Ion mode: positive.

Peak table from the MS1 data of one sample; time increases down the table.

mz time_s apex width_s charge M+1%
117.938 1078 2.7e1 4 - -
145.976 1078 2.0e1 6 - -
225.897 1078 1.8e1 4 - -
173.946 1078 1.6e1 4 - -
325.835 1078 8.1e0 5 - -
165.444 1079 4.2e1 4 - -
144.983 1079 4.1e1 10 - -
185.913 1079 2.7e1 6 - -
339.831 1079 1.7e1 5 - -
136.460 1079 1.6e1 8 - -
457.745 1079 1.4e1 6 - -
108.961 1079 9.1e0 2 - -
185.959 1080 5.3e1 5 - -
110.517 1080 3.6e1 12 - -
125.468 1080 2.8e1 12 - -
336.856 1080 2.2e1 6 - -
146.978 1080 2.2e1 8 - -
547.742 1080 1.4e1 6 - -
386.828 1080 4.6e1 8 - -
500.759 1080 2.3e1 5 - -
194.919 1080 1.8e1 4 - -
338.837 1081 6.3e1 23 - -
131.971 1081 2.3e1 7 - -
275.891 1081 3.5e1 3 - -
131.925 1081 1.6e1 5 - -
111.518 1081 1.4e1 8 - -
225.890 1081 1.4e1 5 - -
527.700 1081 1.4e1 5 - -
241.885 1082 3.0e1 6 - -
133.970 1082 2.7e1 7 - -
578.669 1082 2.5e1 4 - -
200.996 1082 1.3e1 4 - -
174.447 1082 1.0e1 5 - -
305.863 1082 6.5e1 4 - -
310.843 1082 5.4e1 7 - -
171.994 1082 4.7e1 7 - -
249.389 1082 2.9e1 4 - -
235.946 1082 1.3e1 5 - -
206.428 1082 1.1e1 4 - -
325.329 1082 1.1e1 7 - -
152.996 1083 1.4e1 4 - -
540.702 1083 1.2e1 3 - -
148.464 1083 1.1e1 5 - -
406.789 1083 1.0e1 4 - -
129.953 1083 1.0e1 5 - -
408.771 1083 2.4e1 3 - -
139.966 1084 6.4e1 8 - -
310.846 1084 5.3e1 8 - -
165.447 1084 5.1e1 18 - -
134.472 1084 1.7e1 9 - -
285.878 1084 1.2e1 5 - -
305.873 1085 4.8e1 5 - -
466.752 1085 9.2e0 4 - -
287.879 1085 5.4e1 4 - -
241.881 1085 2.3e1 11 - -
105.960 1085 8.0e0 5 - -
293.843 1086 6.3e1 15 - -
103.955 1086 1.5e1 3 - -
115.968 1087 4.8e1 17 - -
143.956 1087 4.0e1 5 - -
144.931 1087 1.8e1 9 - -
166.448 1087 1.4e1 13 - -
340.833 1087 7.2e0 5 - -
159.967 1088 6.3e1 20 - -
236.938 1088 2.0e1 3 - -
244.867 1088 1.7e1 7 - -
176.965 1088 9.1e0 7 - -
287.885 1088 5.5e1 13 - -
108.961 1088 1.1e1 4 - -
249.383 1088 1.1e1 4 - -
140.994 1088 9.9e0 4 - -
131.925 1088 9.1e0 3 - -
191.922 1088 9.1e0 4 - -
142.959 1089 6.7e1 12 - -
415.748 1089 2.2e1 5 - -
153.939 1089 1.6e1 3 - -
133.972 1089 1.0e1 4 - -
241.389 1089 1.0e1 5 - -
174.949 1089 8.1e0 7 - -
115.963 1090 5.3e1 4 - -
408.778 1090 4.1e1 7 - -
126.966 1090 1.7e1 5 - -
385.810 1090 1.8e1 7 - -
235.876 1090 1.0e1 3 - -
369.746 1091 1.4e1 7 - -
420.784 1091 1.0e1 4 - -
276.900 1091 2.2e1 4 - -
306.866 1091 1.5e1 3 - -
195.908 1091 1.2e1 4 - -
509.715 1091 8.1e0 4 - -
310.854 1092 3.1e1 5 - -
165.444 1093 2.3e1 5 - -
509.715 1093 8.1e0 4 - -
149.951 1093 2.2e1 9 - -
304.886 1094 2.0e1 5 - -
139.023 1094 8.1e0 3 - -
398.743 1094 9.2e0 4 - -
334.861 1095 2.3e1 4 - -
100.507 1095 1.4e1 7 - -
146.936 1095 9.1e0 5 - -
